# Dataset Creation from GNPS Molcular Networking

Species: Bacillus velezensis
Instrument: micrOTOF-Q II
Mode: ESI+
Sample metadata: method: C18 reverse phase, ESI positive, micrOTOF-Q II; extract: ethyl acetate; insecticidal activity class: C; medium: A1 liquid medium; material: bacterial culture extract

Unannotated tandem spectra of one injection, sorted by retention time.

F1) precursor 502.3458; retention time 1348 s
**BIG PEAKS, > 50 %** 103.0503 / 133.0766 / 273.2220 / 283.1956 / 293.1992 / 309.1742 / 327.2001 / 371.2178 / 415.2338 / 459.2808
**MID-SIZE PEAKS, 15–50 %** 104.0727 / 107.9649 / 111.0797 / 119.0886 / 130.0771 / 131.0659 / 134.0904 / 265.1647 / 272.2552 / 278.2318 / 291.2345 / 300.2154 / 303.2216 / 305.1669 / 328.1960 / 353.1068 / 387.9686 / 407.1490 / 466.3336 / 469.1110 / 472.3724 / 473.3994 / 486.1992 / 486.3557 / 487.2870 / 495.2560

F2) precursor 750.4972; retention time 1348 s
**BIG PEAKS, > 50 %** 750.5020
**MID-SIZE PEAKS, 15–50 %** 733.4783
**SMALL PEAKS, ≤ 15 %** 121.0738 / 131.0782 / 133.0628 / 175.0799 / 259.1309 / 270.0437 / 292.1282 / 303.2300 / 311.1519 / 321.2309 / 324.2433 / 326.1776 / 383.2744 / 389.1908 / 406.2181 / 423.1910 / 438.0804 / 438.1724 / 441.2681 / 451.3167 / 462.2015 / 475.2709 / 485.3565 / 493.3092 / 496.3217 / 515.3406 / 634.3930 / 651.4761 / 720.4607 / 732.4371 / 734.4924 / 735.4850 / 747.6392 / 748.4423

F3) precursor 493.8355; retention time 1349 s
**BIG PEAKS, > 50 %** 130.0458 / 413.3222 / 414.3123 / 457.2926
**MID-SIZE PEAKS, 15–50 %** 95.0115 / 97.0611 / 104.1052 / 105.0628 / 106.0907 / 113.0504 / 205.1653 / 270.0342 / 288.1731 / 293.1967 / 294.2075 / 304.1039 / 319.1644 / 326.2331 / 333.0492 / 334.8505 / 339.3296 / 345.9867 / 357.3398 / 359.2574 / 378.9847 / 395.3001 / 421.3088 / 423.3321 / 425.3556 / 432.0678 / 437.2916 / 475.2501 / 478.1938 / 480.2676 / 482.2282 / 492.2687

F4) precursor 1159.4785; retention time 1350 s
**BIG PEAKS, > 50 %** 1159.4740
**SMALL PEAKS, ≤ 15 %** 155.0692 / 281.0933 / 327.1451 / 345.1578 / 367.1383 / 453.1654 / 471.1840 / 472.1941 / 539.2093 / 540.2161 / 557.2225 / 625.2487 / 626.2413 / 643.2575 / 711.2735 / 712.3036 / 729.2953 / 797.3120 / 798.3458 / 815.3229 / 816.3251 / 883.3556 / 884.3663 / 901.3711 / 902.3563 / 969.3954 / 970.4188 / 987.4156 / 1055.4252 / 1056.4316 / 1073.4420 / 1154.5326 / 1155.5176 / 1156.5273 / 1157.5291

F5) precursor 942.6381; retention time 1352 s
**BIG PEAKS, > 50 %** 101.0336 / 300.2294 / 346.2239 / 355.0518 / 369.3076 / 391.2300 / 395.3312 / 407.2203 / 447.2616 / 455.2605 / 471.2740 / 498.3398 / 511.2818 / 517.2562 / 526.1015 / 553.2065 / 555.2604 / 573.2769 / 590.0137 / 698.2243 / 715.2380 / 722.2454 / 734.1224 / 752.4766 / 805.5405 / 810.4490 / 933.9662
**MID-SIZE PEAKS, 15–50 %** 360.1666 / 522.2142 / 600.7094 / 631.3566 / 642.1923 / 657.2540 / 662.1508 / 782.5615 / 823.3626

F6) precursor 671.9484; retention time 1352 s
**BIG PEAKS, > 50 %** 105.0655 / 121.0592 / 133.0918 / 277.2072 / 325.2006 / 327.0765 / 345.1112 / 361.2352 / 471.3375 / 515.3634 / 529.3413 / 620.3922 / 670.3950 / 671.9568
**MID-SIZE PEAKS, 15–50 %** 95.0822 / 106.0650 / 108.0764 / 110.0592 / 117.0864 / 119.0846 / 309.1806 / 318.7574 / 319.2538 / 353.1674 / 367.2266 / 384.7917 / 397.1811 / 414.7526 / 460.3749 / 464.1220 / 485.1999 / 485.3176 / 640.2413 / 653.4094 / 658.4129 / 669.3538

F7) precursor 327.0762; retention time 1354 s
**BIG PEAKS, > 50 %** 327.0750
**SMALL PEAKS, ≤ 15 %** 95.0511 / 98.9755 / 105.0658 / 111.0828 / 119.0833 / 127.9764 / 130.0531 / 152.0641 / 253.2406 / 254.2046 / 258.1777 / 266.1521 / 268.0834 / 270.2191 / 271.1293 / 275.1757 / 277.1698 / 283.1984 / 289.0941 / 293.0333 / 293.2484 / 295.1007 / 309.1585 / 309.2518 / 310.1584 / 310.2603 / 325.1295

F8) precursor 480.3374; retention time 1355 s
**BIG PEAKS, > 50 %** 411.3239
**MID-SIZE PEAKS, 15–50 %** 283.1660 / 412.3199 / 429.3329
**SMALL PEAKS, ≤ 15 %** 103.0498 / 105.0680 / 107.0846 / 123.1103 / 133.0892 / 136.1069 / 145.1075 / 148.0765 / 155.0694 / 273.2286 / 278.1896 / 286.0068 / 297.0760 / 300.7054 / 312.2564 / 315.2339 / 317.1574 / 323.2166 / 337.2422 / 339.2878 / 344.2078 / 371.2177 / 390.2025 / 393.2090 / 400.2506 / 415.2429 / 429.8666 / 430.3424 / 447.1863 / 451.2292 / 459.2832 / 463.1102

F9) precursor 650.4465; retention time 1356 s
**BIG PEAKS, > 50 %** 633.4177 / 650.4455
**MID-SIZE PEAKS, 15–50 %** 634.4203
**SMALL PEAKS, ≤ 15 %** 107.0996 / 118.0727 / 121.0663 / 131.0663 / 163.1159 / 254.1552 / 263.1937 / 277.2155 / 287.1727 / 307.2290 / 308.2303 / 309.1854 / 315.7080 / 321.2372 / 322.2555 / 345.7411 / 351.2380 / 392.0908 / 415.2447 / 429.2425 / 441.2605 / 483.3147 / 535.3079 / 536.3182 / 545.3523 / 546.3871 / 635.4398 / 641.4180 / 648.3580

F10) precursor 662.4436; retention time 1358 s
**BIG PEAKS, > 50 %** 662.4450
**MID-SIZE PEAKS, 15–50 %** 645.4127
**SMALL PEAKS, ≤ 15 %** 95.0402 / 121.0232 / 133.0766 / 257.1882 / 270.0296 / 275.1991 / 276.1950 / 277.2115 / 291.2530 / 309.1898 / 319.2295 / 321.2448 / 329.1229 / 357.2672 / 361.1368 / 363.2503 / 388.2325 / 397.2509 / 403.1928 / 405.2951 / 407.2681 / 418.3097 / 433.3817 / 503.3229 / 525.2485 / 527.3119 / 557.3791 / 601.3751 / 622.3331 / 628.4363 / 646.4199 / 647.4234 / 648.3723 / 660.4701

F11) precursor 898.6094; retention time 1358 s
**BIG PEAKS, > 50 %** 115.0757 / 283.1593 / 324.2112 / 336.2177 / 341.1106 / 353.0810 / 353.2115 / 409.9767 / 416.2682 / 423.2971 / 443.2484 / 447.2361 / 449.1929 / 461.3085 / 483.2514 / 490.3018 / 516.3271 / 521.2769 / 543.1384 / 617.2863 / 667.4114 / 670.1859 / 682.2668 / 716.8265 / 786.3210 / 820.5596 / 883.6172 / 884.5386 / 885.5288
**MID-SIZE PEAKS, 15–50 %** 430.2049 / 576.1235 / 583.5894 / 650.2355 / 729.2706 / 788.4508 / 855.3943

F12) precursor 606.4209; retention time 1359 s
**BIG PEAKS, > 50 %** 589.3894 / 606.4195
**MID-SIZE PEAKS, 15–50 %** 263.2029 / 590.4006
**SMALL PEAKS, ≤ 15 %** 103.0531 / 118.0752 / 121.0672 / 122.0668 / 133.0842 / 135.0857 / 177.1524 / 265.1651 / 277.2086 / 278.2181 / 283.1773 / 297.1612 / 303.2260 / 304.2336 / 307.2215 / 308.2301 / 309.1900 / 321.2364 / 327.1999 / 353.2254 / 355.2039 / 359.2004 / 403.2200 / 447.2697 / 491.2851 / 492.2888 / 501.3333 / 545.3636 / 591.3947

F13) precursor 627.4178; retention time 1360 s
**BIG PEAKS, > 50 %** 277.2187 / 321.2402
**MID-SIZE PEAKS, 15–50 %** 93.0623 / 117.0877 / 121.0625 / 131.0640 / 133.0867 / 177.1130 / 185.0556 / 270.0364 / 295.6817 / 303.2151 / 309.1780 / 315.1714 / 323.7275 / 353.1974 / 366.2602 / 435.2971 / 493.3053 / 618.9068 / 625.3636
**SMALL PEAKS, ≤ 15 %** 351.2300 / 363.1735 / 363.9839 / 391.2808 / 398.2384 / 409.2706 / 431.2505 / 445.2632 / 485.2933 / 486.3153

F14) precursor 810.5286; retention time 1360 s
**BIG PEAKS, > 50 %** 810.5379
**MID-SIZE PEAKS, 15–50 %** 793.4959 / 794.5214
**SMALL PEAKS, ≤ 15 %** 121.0583 / 256.0175 / 265.1606 / 267.0729 / 285.2013 / 306.1965 / 311.1412 / 323.2022 / 343.3939 / 344.9702 / 349.1970 / 375.2371 / 385.2528 / 388.2376 / 391.1668 / 392.1028 / 430.9176 / 438.2437 / 440.1998 / 449.2899 / 500.2473 / 529.3624 / 543.2452 / 573.3583 / 578.3389 / 583.3174 / 585.3333 / 668.3171 / 687.7219 / 691.4340 / 693.4534 / 775.4773 / 777.4398

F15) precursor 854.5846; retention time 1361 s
**BIG PEAKS, > 50 %** 133.0849 / 732.4714 / 839.5587 / 854.5862
**MID-SIZE PEAKS, 15–50 %** 134.0993 / 270.2273 / 271.2060 / 274.1453 / 297.1908 / 298.1646 / 317.2402 / 321.0710 / 329.1183 / 347.1287 / 358.0988 / 378.1451 / 389.1095 / 392.1127 / 395.2696 / 424.1190 / 427.1600 / 431.2145 / 445.0175 / 445.2679 / 470.1866 / 487.2119 / 488.3511 / 540.1266 / 542.1696 / 557.4005 / 585.2574 / 585.7847 / 602.1619 / 818.2451 / 821.4944 / 838.5311

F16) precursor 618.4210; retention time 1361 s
**BIG PEAKS, > 50 %** 601.3996 / 618.4172
**MID-SIZE PEAKS, 15–50 %** 275.1979 / 602.3981
**SMALL PEAKS, ≤ 15 %** 111.0407 / 257.2013 / 276.2045 / 277.2262 / 293.1835 / 303.2267 / 319.2268 / 321.2306 / 345.2501 / 353.2241 / 363.2426 / 381.2611 / 385.2313 / 397.2357 / 407.2952 / 410.3000 / 414.3007 / 415.2787 / 437.2534 / 451.2920 / 475.3083 / 523.3749 / 539.2950 / 541.3051 / 557.3760 / 582.3381 / 583.3215 / 585.3912 / 601.6602 / 603.3846 / 616.4327 / 616.5378

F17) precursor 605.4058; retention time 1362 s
**BIG PEAKS, > 50 %** 277.2135 / 589.3951
**MID-SIZE PEAKS, 15–50 %** 121.0616 / 133.0833 / 307.2233 / 321.2482 / 353.2103 / 491.2788 / 590.3972 / 591.3786 / 596.8812
**SMALL PEAKS, ≤ 15 %** 91.0478 / 103.0550 / 107.0841 / 117.0858 / 118.0673 / 263.2018 / 278.2182 / 299.1790 / 301.7182 / 303.2356 / 309.1953 / 323.7270 / 397.2416 / 429.2511 / 447.2611 / 492.2759 / 515.3511 / 545.3640 / 585.3978 / 586.3972

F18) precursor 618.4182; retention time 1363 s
**BIG PEAKS, > 50 %** 601.3964 / 618.4210
**MID-SIZE PEAKS, 15–50 %** 602.3962
**SMALL PEAKS, ≤ 15 %** 105.0688 / 107.1036 / 117.0672 / 119.0773 / 121.0684 / 131.0820 / 133.0645 / 147.0773 / 159.1138 / 175.1135 / 275.2089 / 276.2078 / 277.2057 / 303.2379 / 309.1870 / 319.2240 / 321.2278 / 327.2041 / 345.2469 / 353.2161 / 356.0704 / 369.2438 / 401.2382 / 415.2938 / 419.2647 / 437.2653 / 444.2181 / 456.1636 / 479.2704 / 480.2660 / 513.3347 / 602.5593 / 603.3939

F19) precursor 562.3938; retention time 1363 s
**BIG PEAKS, > 50 %** 545.3690
**MID-SIZE PEAKS, 15–50 %** 263.2076 / 307.2251 / 447.2587 / 546.3748 / 562.3878
**SMALL PEAKS, ≤ 15 %** 91.0517 / 119.0715 / 121.0646 / 133.0820 / 273.0583 / 289.2135 / 315.1830 / 439.2967 / 448.2562 / 501.3582 / 542.4120 / 554.2109

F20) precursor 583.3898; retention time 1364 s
**BIG PEAKS, > 50 %** 121.0624 / 277.2160
**MID-SIZE PEAKS, 15–50 %** 117.0824 / 133.0859 / 265.1663 / 278.2205 / 309.1912 / 321.2435 / 353.2186 / 397.2356 / 441.2697
**SMALL PEAKS, ≤ 15 %** 91.0483 / 103.0550 / 119.0859 / 122.0651 / 135.0858 / 259.2091 / 275.2039 / 283.1654 / 303.2345 / 323.7309 / 326.1970 / 327.1931 / 345.7481 / 385.2230 / 473.2740 / 519.3206 / 564.3697 / 581.3245

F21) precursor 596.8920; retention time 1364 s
**BIG PEAKS, > 50 %** 110.0557 / 131.0829 / 277.2159 / 283.2620 / 303.2186 / 363.2403 / 419.2388 / 463.2838 / 467.2947 / 497.2843 / 546.3330 / 595.3348
**MID-SIZE PEAKS, 15–50 %** 113.0573 / 121.0647 / 123.0451 / 125.0360 / 275.1613 / 305.0786 / 314.1463 / 332.7225 / 336.2624 / 345.2317 / 353.2381 / 355.7737 / 363.8893 / 371.1851 / 401.1993 / 433.1795 / 439.2434 / 440.2981 / 516.3674 / 533.2791 / 542.3415 / 553.1786 / 578.2950 / 595.1987

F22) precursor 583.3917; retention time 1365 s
**BIG PEAKS, > 50 %** 121.0662 / 277.2130
**MID-SIZE PEAKS, 15–50 %** 119.0494 / 133.0860 / 278.2171 / 321.2397 / 353.2140
**SMALL PEAKS, ≤ 15 %** 103.0530 / 105.0668 / 107.0764 / 117.0901 / 131.0663 / 135.0787 / 265.1631 / 299.1953 / 303.2295 / 309.1911 / 322.2464 / 323.7260 / 327.2078 / 371.2221 / 385.2231 / 397.2422 / 403.2602 / 429.2447 / 441.2588 / 463.2868 / 473.2733 / 547.3264

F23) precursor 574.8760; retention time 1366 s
**BIG PEAKS, > 50 %** 557.3729
**MID-SIZE PEAKS, 15–50 %** 133.0816 / 275.1985 / 558.3701
**SMALL PEAKS, ≤ 15 %** 91.0470 / 105.0647 / 111.0607 / 117.0670 / 123.0665 / 134.0643 / 261.2100 / 276.2090 / 277.2090 / 289.2245 / 301.2097 / 303.2409 / 319.2287 / 320.2582 / 321.2603 / 341.1103 / 363.2453 / 365.2718 / 397.0952 / 409.3001 / 425.2913 / 427.2862 / 459.2888 / 481.3437 / 514.3358 / 519.0487 / 538.3101 / 540.3315 / 556.4311 / 559.3643 / 572.4284 / 573.3646

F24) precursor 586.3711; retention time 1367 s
**BIG PEAKS, > 50 %** 121.0637 / 133.0856 / 277.2161
**MID-SIZE PEAKS, 15–50 %** 119.0783 / 309.1943 / 321.2481 / 322.2431 / 586.3684
**SMALL PEAKS, ≤ 15 %** 103.0483 / 105.0655 / 147.0821 / 259.2015 / 265.1566 / 274.1696 / 278.2115 / 279.1692 / 283.1693 / 299.1852 / 303.2370 / 324.2356 / 327.1942 / 371.2408 / 385.2322 / 397.2425 / 403.2623 / 407.2060 / 429.2452 / 441.2658 / 451.2363 / 459.3329 / 464.2983 / 497.3506 / 577.3563

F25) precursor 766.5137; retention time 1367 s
**BIG PEAKS, > 50 %** 766.5112
**MID-SIZE PEAKS, 15–50 %** 749.4965 / 750.4951
**SMALL PEAKS, ≤ 15 %** 121.0620 / 135.0484 / 283.1277 / 284.1764 / 298.0961 / 315.1803 / 339.1431 / 353.2234 / 356.1548 / 368.1899 / 411.2143 / 446.1777 / 453.3014 / 461.2268 / 469.2370 / 469.8394 / 485.3346 / 511.4023 / 512.2211 / 512.3665 / 515.3530 / 524.1694 / 537.5100 / 589.4015 / 599.3781 / 623.3125 / 625.3898 / 628.9604 / 643.4472 / 648.4301 / 748.4124 / 751.5015 / 753.4290

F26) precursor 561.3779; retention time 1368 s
**BIG PEAKS, > 50 %** 121.0636 / 277.2160
**MID-SIZE PEAKS, 15–50 %** 133.0859 / 278.2189 / 309.1927 / 321.2410 / 545.3657
**SMALL PEAKS, ≤ 15 %** 91.0490 / 103.0529 / 105.0699 / 107.0805 / 117.0785 / 118.0796 / 119.0695 / 131.0722 / 135.0810 / 265.1630 / 299.1853 / 303.2317 / 343.2071 / 353.2232 / 359.2072 / 397.2407 / 441.2680 / 447.2690 / 451.2311 / 496.8083 / 546.3654 / 547.3334

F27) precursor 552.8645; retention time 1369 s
**BIG PEAKS, > 50 %** 121.0631 / 277.2169
**MID-SIZE PEAKS, 15–50 %** 103.0476 / 107.0826 / 117.0746 / 118.0799 / 119.0550 / 133.0895 / 275.2367 / 278.2122 / 321.2575 / 353.2251 / 365.2623 / 550.4183 / 551.2949
**SMALL PEAKS, ≤ 15 %** 105.0687 / 109.0546 / 133.0110 / 263.2491 / 279.1089 / 283.1675 / 291.2044 / 295.1404 / 310.2552 / 318.1249 / 348.1398 / 363.2454 / 384.2354 / 386.2260 / 419.2075 / 427.1465 / 501.5661 / 517.3301 / 534.3203 / 535.2705 / 550.6381

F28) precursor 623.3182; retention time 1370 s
**BIG PEAKS, > 50 %** 623.3207
**MID-SIZE PEAKS, 15–50 %** 307.2648 / 315.1984 / 621.3673
**SMALL PEAKS, ≤ 15 %** 91.0534 / 109.0972 / 136.0685 / 269.1695 / 270.2264 / 287.7335 / 295.1332 / 301.1725 / 314.1639 / 316.1244 / 321.2202 / 330.1571 / 345.0974 / 351.1873 / 352.9238 / 355.2765 / 387.2276 / 415.1843 / 421.2635 / 423.3763 / 471.2219 / 481.2778 / 493.9690 / 516.2834 / 536.2112 / 540.2480 / 542.5918 / 555.3925 / 566.3900 / 572.4026 / 579.3787 / 620.4104

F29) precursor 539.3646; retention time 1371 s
**BIG PEAKS, > 50 %** 121.0651 / 277.2180
**MID-SIZE PEAKS, 15–50 %** 133.0881 / 278.2184 / 309.1912 / 321.2422 / 353.2204
**SMALL PEAKS, ≤ 15 %** 91.0497 / 93.0662 / 103.0537 / 105.0670 / 117.0751 / 118.0790 / 119.0738 / 131.0708 / 147.0796 / 265.1573 / 266.1676 / 271.1544 / 275.2230 / 279.1783 / 283.1744 / 303.2354 / 319.2203 / 322.2357 / 343.2097 / 371.2274 / 397.2453 / 398.2446 / 403.2573 / 421.2740 / 441.2657 / 451.2275 / 481.2967 / 503.3009

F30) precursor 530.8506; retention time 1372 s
**BIG PEAKS, > 50 %** 513.3397
**MID-SIZE PEAKS, 15–50 %** 118.0740 / 121.0630 / 133.0802 / 275.1960 / 277.2132 / 321.2439 / 385.1278 / 485.2496 / 486.2407 / 514.3408
**SMALL PEAKS, ≤ 15 %** 103.0535 / 113.0571 / 117.0874 / 123.0806 / 130.0410 / 257.1754 / 271.1639 / 276.2003 / 278.2127 / 301.2189 / 303.2405 / 304.2285 / 319.2434 / 357.1266 / 365.1828 / 387.1216 / 407.2820 / 408.2848 / 425.2860 / 459.2645 / 469.3068 / 473.2766 / 513.1431 / 515.3368 / 529.2495
